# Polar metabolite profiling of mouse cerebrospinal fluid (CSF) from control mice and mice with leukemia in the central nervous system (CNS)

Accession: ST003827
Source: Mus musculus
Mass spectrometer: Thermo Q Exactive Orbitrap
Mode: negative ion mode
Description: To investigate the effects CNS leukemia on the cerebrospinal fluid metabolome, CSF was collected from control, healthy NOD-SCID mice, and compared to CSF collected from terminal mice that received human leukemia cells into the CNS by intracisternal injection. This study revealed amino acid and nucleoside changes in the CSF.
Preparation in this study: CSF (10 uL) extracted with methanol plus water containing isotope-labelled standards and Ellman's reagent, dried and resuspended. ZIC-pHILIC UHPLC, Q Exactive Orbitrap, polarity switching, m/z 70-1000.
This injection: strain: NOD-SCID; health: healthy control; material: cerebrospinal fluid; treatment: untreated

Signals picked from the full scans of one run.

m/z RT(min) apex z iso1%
249.062 7.23 2.0e6 - -
361.045 7.23 1.4e6 - -
418.068 7.23 9.8e5 - -
504.987 7.23 8.0e5 - -
228.052 7.23 7.5e5 - -
257.011 7.23 6.3e5 - -
419.084 7.23 5.9e5 1 33
393.068 7.23 5.1e5 - -
122.086 7.24 4.9e6 - -
113.024 7.24 4.8e6 - -
173.026 7.24 4.3e6 - -
189.041 7.24 4.2e6 - -
204.052 7.24 3.8e6 - -
277.037 7.24 3.8e6 - -
169.014 7.24 3.7e6 - -
155.046 7.24 3.1e6 - -
174.041 7.24 3.0e6 - -
247.046 7.24 2.6e6 - -
318.051 7.24 2.5e6 - -
277.057 7.24 2.4e6 - -
419.051 7.24 2.2e6 - -
272.972 7.24 2.0e6 - -
155.035 7.24 1.6e6 - -
144.030 7.24 1.6e6 - -
139.999 7.24 1.6e6 - -
329.052 7.24 1.5e6 - -
394.080 7.24 1.5e6 - -
142.015 7.24 1.5e6 - -
301.038 7.24 1.5e6 - -
83.014 7.24 1.4e6 - -
132.030 7.24 1.4e6 - -
401.040 7.24 1.4e6 - -
188.057 7.24 1.2e6 - -
436.091 7.24 1.0e6 1 42
200.057 7.24 9.5e5 - -
237.062 7.24 9.3e5 - -
221.067 7.24 9.2e5 - -
264.073 7.24 9.1e5 - -
150.002 7.24 8.6e5 - -
355.976 7.24 8.6e5 - -
303.073 7.24 8.3e5 - -
137.036 7.24 8.3e5 - -
234.062 7.24 7.9e5 - -
275.057 7.24 7.7e5 - -
475.090 7.24 7.6e5 - -
400.056 7.24 7.5e5 - -
275.996 7.24 7.3e5 - -
393.085 7.24 7.3e5 - -
276.042 7.24 7.3e5 - -
389.040 7.24 6.6e5 - -
255.062 7.24 6.5e5 - -
391.089 7.24 6.4e5 - -
292.068 7.24 6.3e5 - -
417.069 7.24 5.9e5 - -
173.046 7.24 5.9e5 - -
353.073 7.24 5.9e5 - -
245.067 7.24 5.6e5 - -
251.997 7.24 5.6e5 - -
393.096 7.24 5.6e5 - -
441.070 7.24 5.2e5 - -
248.078 7.24 5.2e5 - -
246.062 7.24 5.0e5 - -
519.080 7.24 4.9e5 - -
435.095 7.24 4.9e5 - -
505.101 7.24 4.8e5 - -
399.073 7.24 4.7e5 - -
334.990 7.24 4.6e5 - -
549.091 7.24 4.5e5 - -
378.105 7.24 4.5e5 - -
371.063 7.24 4.5e5 - -
384.079 7.24 4.3e5 - -
593.960 7.26 2.8e6 1 20
276.053 7.26 2.3e6 - -
255.015 7.26 8.0e5 - -
376.057 7.26 7.2e5 - -
388.058 7.26 7.1e5 - -
536.108 7.26 4.4e5 - -
377.054 7.27 2.9e6 1 12
359.063 7.27 2.9e6 - -
304.068 7.27 2.5e6 1 16
199.025 7.27 2.5e6 - -
72.993 7.27 2.2e6 - -
175.025 7.27 1.9e6 - -
433.066 7.27 1.7e6 - -
381.970 7.27 1.6e6 - -
205.036 7.27 1.6e6 - -
131.035 7.27 1.5e6 - -
167.005 7.27 1.3e6 - -
287.008 7.27 1.2e6 - -
309.083 7.27 1.1e6 - -
227.020 7.27 8.9e5 - -
430.067 7.27 8.8e5 - -
273.073 7.27 8.6e5 - -
225.041 7.27 8.5e5 - -
198.041 7.27 7.0e5 - -
331.048 7.27 6.9e5 - -
494.096 7.27 6.8e5 - -
169.062 7.27 6.6e5 - -
270.062 7.27 5.7e5 - -
445.044 7.27 5.4e5 - -
444.046 7.27 5.0e5 - -
284.041 7.27 4.9e5 - -
446.062 7.27 4.8e5 - -
533.096 7.27 4.7e5 - -
301.068 7.27 4.6e5 - -
296.476 7.27 4.5e5 - -
359.030 7.27 4.3e5 - -
361.078 7.29 1.7e6 - -
527.008 7.29 1.7e6 1 38
396.971 7.29 7.0e5 - -
332.062 7.29 4.6e5 - -
362.054 7.30 3.7e6 1 21
149.046 7.30 2.1e6 - -
244.015 7.30 2.0e6 - -
387.038 7.30 1.8e6 - -
361.059 7.30 1.3e6 - -
317.052 7.30 1.2e6 - -
183.030 7.30 1.0e6 - -
223.046 7.30 9.5e5 - -
241.021 7.30 8.2e5 - -
404.052 7.30 7.7e5 - -
259.027 7.30 7.6e5 - -
244.046 7.30 7.1e5 - -
317.033 7.30 6.7e5 - -
354.068 7.30 6.7e5 - -
173.057 7.30 6.4e5 - -
195.030 7.30 6.2e5 - -
144.002 7.30 5.4e5 - -
253.036 7.30 5.2e5 - -
375.038 7.30 5.0e5 - -
313.020 7.30 4.9e5 - -
386.043 7.30 4.9e5 - -
182.994 7.30 4.8e5 - -
273.025 7.30 4.4e5 - -
346.023 7.30 4.4e5 - -
353.037 7.31 5.5e6 1 12
330.016 7.31 4.9e6 - -
505.065 7.31 3.3e6 1 21
463.054 7.31 2.6e6 1 27
405.049 7.31 2.6e6 - -
289.038 7.31 2.0e6 - -
332.031 7.31 1.9e6 - -
401.054 7.31 8.1e5 - -
556.983 7.31 7.8e5 - -
330.028 7.31 6.4e5 - -
332.043 7.31 5.3e5 - -
288.041 7.31 4.9e5 - -
477.052 7.31 4.5e5 - -
360.066 7.31 4.3e5 - -
245.030 7.32 3.6e6 - -
289.029 7.32 1.7e6 1 23
417.049 7.32 1.5e6 - -
279.036 7.32 1.5e6 - -
504.068 7.32 1.1e6 - -
347.043 7.32 1.0e6 - -
271.046 7.32 1.0e6 - -
462.057 7.32 8.9e5 - -
477.070 7.32 5.9e5 - -
334.022 7.32 5.7e5 1 32
75.026 7.32 5.3e5 - -
420.068 7.32 4.7e5 - -
433.044 7.34 1.7e6 1 17
298.003 7.34 1.4e6 - -
376.034 7.34 6.1e5 - -
327.960 7.35 2.1e6 1 12
392.064 7.35 1.9e6 - -
152.996 7.35 1.7e6 - -
231.015 7.35 1.2e6 - -
151.026 7.35 9.5e5 - -
403.033 7.35 9.2e5 - -
369.047 7.35 7.1e5 - -
148.062 7.35 6.1e5 - -
223.082 7.35 6.1e5 - -
289.020 7.35 6.1e5 - -
534.079 7.35 6.0e5 - -
112.988 7.35 5.8e5 - -
168.030 7.35 5.6e5 - -
432.047 7.35 5.4e5 - -
345.083 7.35 4.7e5 - -
275.022 7.37 3.2e6 1 11
360.026 7.37 5.3e6 - -
120.070 7.37 3.2e6 - -
171.041 7.37 3.2e6 - -
333.019 7.37 3.2e6 - -
535.075 7.37 2.8e6 1 17
126.905 7.37 9.8e5 - -
274.025 7.37 8.4e5 - -
425.058 7.37 8.3e5 - -
154.051 7.37 7.6e5 - -
104.035 7.37 7.1e5 - -
299.041 7.37 6.5e5 - -
139.040 7.37 6.1e5 - -
436.063 7.37 5.7e5 - -
527.089 7.37 5.7e5 - -
455.068 7.37 4.4e5 - -
360.039 7.39 1.1e6 - -
85.030 7.40 2.3e6 - -
159.030 7.40 2.0e6 - -
315.017 7.40 1.4e6 - -
124.040 7.40 1.1e6 - -
201.052 7.40 8.2e5 - -
241.036 7.40 7.7e5 - -
114.056 7.40 6.2e5 - -
387.821 7.40 5.9e5 - -
264.044 7.40 5.8e5 - -
499.094 7.40 5.0e5 - -
166.051 7.40 4.9e5 - -
240.052 7.40 4.9e5 - -
139.051 7.40 4.5e5 - -
495.064 7.40 4.4e5 - -
406.044 7.42 7.9e5 - -
503.049 7.43 8.6e5 1 24
475.054 7.43 5.7e5 - -
125.007 7.43 4.4e5 - -
586.993 7.45 2.7e6 1 22
138.986 7.45 1.8e6 - -
394.992 7.45 1.6e6 - -
394.987 7.45 1.5e6 - -
394.939 7.45 1.1e6 - -
245.078 7.45 1.1e6 - -
276.987 7.45 1.1e6 - -
130.999 7.45 8.0e5 - -
142.051 7.45 7.9e5 - -
196.025 7.45 6.3e5 - -
321.985 7.45 5.6e5 - -
110.991 7.45 5.4e5 - -
114.020 7.45 5.3e5 - -
395.000 7.45 4.9e5 - -
294.994 7.45 4.5e5 - -
454.009 7.45 4.3e5 1 15
277.996 7.45 4.3e5 - -
213.041 7.48 2.9e6 - -
291.036 7.48 2.7e6 - -
138.002 7.48 1.4e6 - -
375.058 7.48 8.6e5 - -
243.015 7.48 6.1e5 - -
112.040 7.48 5.1e5 - -
212.057 7.48 4.4e5 - -
461.075 7.50 3.3e6 1 21
423.079 7.50 5.6e5 - -
493.065 7.51 5.2e6 1 17
181.992 7.51 4.2e6 - -
265.057 7.51 3.8e6 1 10
219.051 7.51 2.4e6 - -
431.064 7.51 1.7e6 - -
433.080 7.51 1.4e6 - -
492.068 7.51 1.2e6 - -
125.024 7.51 1.2e6 - -
345.047 7.51 1.2e6 - -
287.058 7.51 1.0e6 - -
298.057 7.51 8.1e5 1 8
460.078 7.51 7.9e5 - -
605.118 7.51 5.9e5 1 16
535.111 7.51 5.0e5 - -
199.991 7.51 4.8e5 - -
464.073 7.51 4.5e5 - -
430.080 7.51 4.3e5 - -
563.108 7.53 4.3e6 1 29
319.067 7.53 2.1e6 1 11
485.079 7.53 2.0e6 1 18
453.089 7.53 9.1e5 - -
373.078 7.53 8.3e5 - -
531.116 7.53 6.5e5 - -
453.106 7.53 6.2e5 - -
151.061 7.53 3.5e6 - -
106.023 7.53 2.7e6 - -
380.986 7.53 1.9e6 - -
239.020 7.53 1.5e6 - -
562.112 7.53 1.4e6 - -
458.903 7.53 1.1e6 1 20
343.068 7.53 1.0e6 - -
153.019 7.53 9.4e5 - -
317.975 7.53 9.1e5 - -
343.031 7.53 7.9e5 - -
148.994 7.53 7.2e5 - -
263.066 7.53 7.1e5 - -
476.086 7.53 4.6e5 1 15
237.125 7.53 4.5e5 - -
394.945 7.55 6.1e5 - -
180.067 7.56 5.3e6 1 10
190.094 7.56 4.3e6 - -
135.056 7.56 2.0e6 - -
141.019 7.56 1.5e6 - -
595.097 7.56 1.0e6 1 24
122.025 7.56 6.7e5 - -
148.033 7.56 6.6e5 - -
265.074 7.56 6.2e5 - -
321.064 7.56 5.9e5 - -
216.023 7.56 4.4e5 - -
189.021 7.59 4.8e6 1 7
188.025 7.59 1.5e6 - -
165.019 7.59 4.6e5 - -
130.087 7.59 4.3e5 - -
262.065 7.61 4.5e6 - -
185.057 7.61 1.5e6 - -
243.051 7.61 8.7e5 - -
588.115 7.61 7.8e5 - -
217.083 7.61 6.0e5 - -
218.947 7.64 4.8e5 - -
223.025 7.64 4.2e5 - -
587.111 7.66 2.5e6 - -
341.019 7.67 4.9e6 1 7
214.036 7.67 2.3e6 - -
219.023 7.67 2.1e6 - -
423.024 7.67 1.6e6 1 7
286.920 7.67 1.5e6 - -
187.073 7.67 1.5e6 - -
105.014 7.67 1.1e6 - -
170.046 7.67 1.1e6 - -
288.918 7.67 7.1e5 - -
105.000 7.67 7.0e5 - -
135.045 7.67 5.7e5 - -
197.003 7.67 5.5e5 - -
118.999 7.67 5.0e5 - -
219.175 7.67 4.9e5 - -
276.073 7.67 4.6e5 - -
408.068 7.69 2.8e6 - -
105.048 7.69 2.7e6 - -
234.992 7.69 2.0e6 - -
211.046 7.69 1.1e6 - -
219.017 7.69 8.9e5 - -
172.033 7.69 6.5e5 - -
108.992 7.69 5.1e5 - -
156.030 7.69 4.9e5 - -
105.009 7.72 1.0e6 - -
219.118 7.72 7.3e5 - -
104.035 7.72 4.2e5 - -
350.976 7.74 2.9e6 - -
689.027 7.74 1.3e6 1 31
426.938 7.74 9.1e5 - -
321.985 7.74 8.3e5 - -
260.993 7.74 7.5e5 - -
520.964 7.74 7.0e5 - -
406.068 7.75 4.5e6 - -
104.990 7.75 2.1e6 - -
166.054 7.75 9.5e5 - -
292.068 7.75 8.0e5 - -
409.069 7.75 6.4e5 - -
173.046 7.75 5.0e5 - -
363.094 7.75 4.6e5 - -
138.986 7.77 4.5e6 - -
229.987 7.77 2.7e6 - -
396.971 7.77 2.2e6 - -
374.079 7.77 1.9e6 - -
131.016 7.77 1.7e6 - -
394.992 7.77 1.5e6 - -
276.988 7.77 1.4e6 - -
394.987 7.77 1.0e6 - -
137.024 7.77 7.2e5 - -
100.988 7.77 6.4e5 - -
351.979 7.77 6.1e5 - -
110.991 7.77 5.9e5 - -
198.986 7.77 4.7e5 - -
378.105 7.77 4.5e5 - -
246.034 7.77 4.4e5 - -
275.029 7.77 4.3e5 - -
593.118 7.77 4.2e5 - -
219.043 7.80 2.2e6 - -
80.965 7.80 1.9e6 - -
163.061 7.80 1.4e6 - -
376.078 7.80 1.2e6 - -
105.026 7.80 1.1e6 - -
391.034 7.80 7.1e5 - -
578.056 7.80 5.6e5 - -
427.019 7.80 5.4e5 - -
617.123 7.80 4.9e5 - -
276.072 7.80 4.7e5 - -
397.042 7.80 4.7e5 - -
352.972 7.80 4.6e5 - -
392.065 7.80 4.4e5 - -
145.014 7.83 2.4e6 - -
347.043 7.83 1.9e6 1 22
186.041 7.83 1.1e6 - -
294.083 7.83 9.6e5 - -
114.020 7.83 4.9e5 - -
318.064 7.83 4.4e5 - -
306.083 7.85 4.6e5 - -
223.046 7.85 4.6e5 - -
233.030 7.88 5.0e6 1 14
306.064 7.88 2.9e6 - -
137.105 7.88 6.8e5 - -
98.025 7.88 6.8e5 - -
95.980 7.88 5.6e5 - -
486.110 7.88 4.4e5 - -
157.014 7.88 4.2e5 - -
275.022 7.90 4.4e6 - -
274.038 7.90 2.6e6 - -
389.054 7.90 1.1e6 - -
301.057 7.90 1.1e6 - -
105.025 7.90 9.5e5 - -
158.046 7.90 9.4e5 - -
296.063 7.90 8.2e5 - -
101.005 7.90 6.3e5 - -
105.030 7.90 5.7e5 - -
107.999 7.90 5.5e5 - -
485.127 7.90 5.1e5 - -
346.047 7.90 4.9e5 - -
508.075 7.90 4.5e5 - -
370.047 7.90 4.3e5 - -
408.096 7.92 6.1e5 - -
